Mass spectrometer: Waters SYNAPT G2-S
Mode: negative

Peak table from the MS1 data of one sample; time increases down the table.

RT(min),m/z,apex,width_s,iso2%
7.31,432.181,2.3e2,20,-
7.31,485.258,2.2e2,67,-
7.31,193.095,1.8e2,64,-
7.31,157.909,1.8e2,32,-
7.31,393.217,1.8e2,26,-
7.31,669.417,1.7e2,61,-
7.31,315.193,1.6e2,26,-
7.31,485.324,1.5e2,20,-
7.31,840.417,1.5e2,44,-
7.31,291.078,1.4e2,32,-
7.31,213.118,1.2e2,17,-
7.36,788.917,3.6e2,93,-
7.36,239.070,2.5e2,113,-
7.36,380.261,1.8e2,64,-
7.36,283.154,1.7e2,17,-
7.41,394.163,2.6e2,216,-
7.41,323.160,2.3e2,41,-
7.41,214.024,2.1e2,49,-
7.41,217.053,1.8e2,96,-
7.41,620.976,1.7e2,29,-
7.41,433.173,1.7e2,81,-
7.46,159.902,3.0e2,84,-
7.46,313.172,2.5e2,52,-
7.46,113.937,2.4e2,239,-
7.46,354.198,2.2e2,32,-
7.46,295.173,2.0e2,26,-
7.46,237.116,2.0e2,55,-
7.46,817.450,1.9e2,102,-
7.46,327.212,1.5e2,18,-
7.46,158.902,1.4e2,18,-
7.51,453.376,2.9e2,159,-
7.51,613.356,2.4e2,87,-
7.51,290.137,2.3e2,46,-
7.51,492.341,2.2e2,32,-
7.51,168.038,1.7e2,44,-
7.51,199.103,1.4e2,53,-
7.56,714.455,3.3e2,21,-
7.56,156.990,2.3e2,58,-
7.56,176.967,1.8e2,29,-
7.56,267.197,1.8e2,41,-
7.56,183.011,1.7e2,23,-
7.56,544.284,1.6e2,40,-
7.56,503.295,1.6e2,73,-
7.56,179.043,1.5e2,46,-
7.56,287.148,1.4e2,40,-
7.61,395.232,2.9e2,55,-
7.61,143.998,1.9e2,93,-
7.61,199.032,1.9e2,64,-
7.61,287.185,1.6e2,17,-
7.66,355.240,2.2e2,23,-
7.66,309.203,1.8e2,35,-
7.71,1065.559,2.6e2,134,-
7.71,286.143,2.3e2,219,-
7.71,173.038,2.0e2,26,-
7.71,738.432,2.0e2,203,-
7.71,313.232,2.0e2,32,-
7.71,497.310,1.9e2,90,-
7.71,1032.488,1.6e2,44,-
7.71,249.980,1.4e2,49,-
7.71,401.109,1.3e2,20,-
7.79,741.445,3.3e2,26,-
7.79,351.176,3.2e2,110,-
7.79,510.287,2.9e2,99,-
7.79,146.995,2.2e2,58,-
7.79,281.139,2.2e2,160,-
7.79,290.140,1.9e2,61,-
7.79,323.162,1.7e2,37,-
7.79,354.211,1.7e2,61,-
7.79,223.011,1.6e2,107,-
7.79,322.210,1.6e2,20,-
7.79,625.427,1.4e2,38,-
7.79,377.073,1.4e2,49,-
7.84,716.424,3.2e2,212,-
7.84,310.926,2.4e2,78,-
7.84,380.152,2.3e2,43,-
7.84,395.249,2.2e2,169,-
7.84,196.068,2.1e2,50,-
7.84,267.124,2.1e2,58,-
7.84,117.930,2.0e2,46,-
7.84,471.310,2.0e2,24,-
7.84,552.469,2.0e2,32,-
7.84,571.317,1.9e2,81,-
7.84,297.018,1.8e2,32,-
7.84,200.865,1.4e2,15,-
7.89,155.961,3.0e2,286,-
7.89,339.172,2.4e2,34,-
7.89,154.023,2.3e2,26,-
7.89,263.166,2.2e2,64,-
7.89,432.178,1.9e2,55,-
7.89,129.027,1.9e2,64,-
7.89,840.421,1.9e2,21,-
7.89,261.039,1.8e2,104,-
7.89,287.221,1.6e2,46,-
7.94,514.298,2.1e2,122,-
7.94,616.313,1.9e2,35,-
7.94,239.066,1.8e2,40,-
7.94,283.153,1.7e2,46,-
7.94,296.042,1.5e2,29,-
7.94,129.946,1.4e2,17,-
7.99,533.358,2.8e2,125,-
7.99,298.154,2.6e2,187,-
7.99,249.116,2.1e2,37,-
7.99,209.159,2.0e2,72,-
7.99,161.011,2.0e2,29,-
7.99,169.096,1.9e2,41,-
7.99,599.344,1.6e2,38,-
8.04,598.468,2.7e2,151,-
8.04,612.281,2.5e2,49,-
8.04,142.989,2.0e2,18,-
8.04,383.137,1.8e2,46,-
8.04,349.233,1.5e2,81,-
8.04,209.053,1.5e2,49,-
8.09,357.153,2.9e2,116,-
8.09,239.070,2.7e2,102,-
8.09,309.203,2.1e2,41,-
8.09,391.239,2.0e2,61,-
8.14,1017.570,2.6e2,184,-
8.14,295.177,2.1e2,52,-
8.14,241.184,2.1e2,23,-
8.14,157.940,2.0e2,99,-
8.14,282.250,1.9e2,32,-
8.14,209.100,1.7e2,41,-
8.14,197.028,1.6e2,44,-
8.14,229.149,1.5e2,23,-
8.14,299.092,1.5e2,23,-
8.19,236.911,3.0e2,79,-
8.19,208.992,2.6e2,191,-
8.19,425.348,2.1e2,29,-
8.19,835.420,2.0e2,160,-
8.19,322.208,1.8e2,70,-
8.19,269.176,1.8e2,32,-
8.19,281.103,1.6e2,58,-
8.19,378.145,1.6e2,23,-
8.27,716.427,3.4e2,32,-
8.27,963.570,3.0e2,264,-
8.27,251.097,2.0e2,87,-
8.27,469.263,1.9e2,102,-
8.27,429.137,1.8e2,32,-
8.27,224.060,1.8e2,23,-
8.27,182.015,1.4e2,32,-
8.32,492.337,2.7e2,44,-
8.32,299.184,1.9e2,34,-
8.32,468.195,1.6e2,32,-
8.32,130.993,1.5e2,35,-
8.37,297.017,2.7e2,130,-
8.37,251.131,2.0e2,35,-
8.37,144.991,1.8e2,58,-
8.37,569.302,1.6e2,41,-
8.42,515.303,3.5e2,280,-
8.42,181.016,3.1e2,151,-
8.42,267.158,3.0e2,119,-
8.42,313.172,2.3e2,32,-
8.42,499.339,2.3e2,99,-
8.42,229.956,2.0e2,21,-
8.42,384.921,2.0e2,26,-
8.42,571.311,1.8e2,35,-
8.42,565.289,1.6e2,37,-
8.42,440.168,1.5e2,44,-
8.42,386.184,1.5e2,24,-
8.42,473.293,1.4e2,29,-
8.47,725.455,3.2e2,32,-
8.47,160.901,2.5e2,73,-
8.47,114.999,2.4e2,58,-
8.47,505.330,2.4e2,183,-
8.47,173.126,1.8e2,38,-
8.47,238.933,1.8e2,35,-
8.52,666.015,2.4e2,125,-
8.52,215.133,1.8e2,41,-
8.52,300.260,1.6e2,40,-
8.52,951.598,1.5e2,23,-
8.58,270.208,3.0e2,174,-
8.58,142.990,2.5e2,209,-
8.58,249.035,2.4e2,219,-
8.58,93.046,1.9e2,58,-
8.58,159.902,1.9e2,50,-
8.58,220.150,1.7e2,15,-
8.63,311.219,3.4e2,81,-
8.63,211.139,2.2e2,222,-
8.63,616.315,1.7e2,35,-
8.63,365.150,1.4e2,23,-
8.68,313.159,3.7e2,35,-
8.68,421.211,3.4e2,87,-
8.68,613.358,2.6e2,101,-
8.68,840.417,2.3e2,32,-
8.68,519.346,2.1e2,20,-
8.68,263.166,1.9e2,43,-
8.68,295.154,1.8e2,84,-
8.68,136.902,1.5e2,26,-
8.75,310.171,3.7e2,81,-
8.75,315.179,2.6e2,26,-
8.75,554.233,2.3e2,32,-
8.75,383.134,2.0e2,20,-
8.75,223.138,1.7e2,29,-
8.75,395.304,1.6e2,38,-
8.75,200.970,1.5e2,35,-
8.81,1065.560,3.2e2,41,-
8.81,253.145,2.8e2,119,-
8.81,337.162,2.4e2,154,-
8.81,168.038,2.0e2,61,-
8.81,129.946,1.9e2,26,-
